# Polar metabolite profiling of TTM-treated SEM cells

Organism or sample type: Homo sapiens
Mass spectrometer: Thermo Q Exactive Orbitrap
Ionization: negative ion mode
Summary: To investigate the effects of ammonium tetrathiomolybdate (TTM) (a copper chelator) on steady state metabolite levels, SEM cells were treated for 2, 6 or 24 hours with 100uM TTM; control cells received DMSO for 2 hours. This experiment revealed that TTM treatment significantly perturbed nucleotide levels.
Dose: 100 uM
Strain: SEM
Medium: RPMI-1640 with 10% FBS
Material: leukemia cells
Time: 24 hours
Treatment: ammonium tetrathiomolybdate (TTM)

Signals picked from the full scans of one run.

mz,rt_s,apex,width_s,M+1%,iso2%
157.014,168,9.2e5,14,-,-
127.985,168,2.0e5,22,-,-
98.949,168,1.9e5,8,-,-
154.998,169,2.0e6,29,-,-
199.024,169,1.6e6,22,11,-
389.008,169,5.6e5,16,-,-
111.008,169,5.2e5,20,-,-
426.285,169,4.3e5,45,-,-
322.049,169,3.7e5,14,-,-
98.025,169,3.1e5,38,-,-
185.009,169,2.8e5,13,-,-
213.004,169,2.7e5,17,-,-
348.977,169,2.4e5,20,-,-
281.030,169,1.9e5,49,-,-
336.029,169,1.9e5,19,-,-
254.066,170,1.3e6,16,-,-
453.024,170,8.0e5,15,-,-
582.990,170,4.3e5,15,-,-
256.054,170,2.6e5,10,-,-
128.010,170,2.0e5,31,-,-
122.007,171,3.4e6,14,-,-
353.049,171,1.5e6,15,24,-
229.035,171,1.1e6,21,-,-
225.040,171,8.6e5,38,-,-
224.056,171,5.3e5,73,-,-
253.035,171,4.9e5,42,-,-
265.046,171,4.3e5,12,-,-
227.056,171,3.2e5,37,-,-
166.022,171,3.0e5,19,-,-
355.067,171,2.7e5,35,-,-
224.986,171,2.7e5,31,-,-
206.046,171,2.5e5,30,-,-
148.989,171,2.4e5,15,-,-
134.061,171,2.0e5,13,-,-
189.040,173,1.8e6,15,-,-
178.051,173,9.5e5,19,-,-
350.045,173,8.9e5,27,-,-
210.077,173,5.4e5,15,-,-
126.019,173,5.2e5,16,-,-
224.020,173,5.1e5,38,-,-
415.006,173,3.4e5,17,-,-
226.035,174,1.5e6,19,-,-
82.030,174,5.5e5,16,-,-
108.045,174,4.9e5,21,-,-
257.066,174,2.7e5,36,-,-
284.077,174,2.5e5,16,-,-
271.045,175,6.3e5,57,-,-
127.040,175,5.4e5,30,-,-
181.014,175,3.9e5,21,-,-
412.027,175,3.3e5,28,-,-
310.002,175,3.2e5,23,-,-
285.025,175,2.4e5,38,-,-
198.040,176,1.1e6,16,-,-
202.035,176,7.4e5,13,-,-
110.024,176,4.6e5,17,-,-
283.045,176,4.5e5,52,-,-
359.062,176,4.1e5,27,-,-
312.072,176,2.8e5,29,-,-
159.066,176,1.9e5,6,-,-
222.040,177,8.2e5,20,-,-
179.000,177,5.4e5,46,-,-
221.021,177,2.7e5,60,-,-
269.066,177,2.6e5,49,-,-
186.113,177,2.1e5,8,-,-
259.045,178,1.3e6,23,17,-
313.056,178,8.9e5,32,-,-
139.051,178,8.4e5,16,-,-
150.019,178,2.4e5,22,-,-
131.035,178,2.3e5,18,-,-
549.952,178,2.2e5,17,-,-
294.061,178,2.2e5,37,-,-
250.035,178,2.0e5,48,-,-
287.040,180,1.5e6,15,16,-
210.040,180,1.2e6,38,-,-
137.024,180,9.2e5,16,-,-
139.040,180,7.9e5,28,-,-
212.056,180,7.8e5,46,-,-
480.890,180,6.1e5,18,-,-
181.050,180,5.5e5,28,-,-
458.935,180,5.2e5,12,-,-
347.098,180,4.0e5,12,-,-
267.050,180,3.5e5,38,-,-
328.013,180,3.2e5,18,-,-
341.051,180,2.5e5,36,-,-
265.035,180,2.4e5,35,-,-
209.056,180,2.3e5,16,-,-
213.040,181,1.1e6,21,-,-
317.051,181,4.6e5,22,-,-
315.071,181,3.2e5,22,-,-
123.008,182,8.7e5,12,-,-
166.998,182,2.0e5,8,-,-
151.963,183,1.2e6,29,-,-
124.040,183,9.4e5,17,-,-
363.108,183,6.4e5,20,-,-
216.933,183,6.4e5,17,-,-
142.051,183,6.1e5,17,-,-
414.919,183,5.7e5,22,-,-
297.061,183,5.5e5,31,-,-
285.061,183,5.3e5,22,-,-
123.020,183,3.8e5,22,-,-
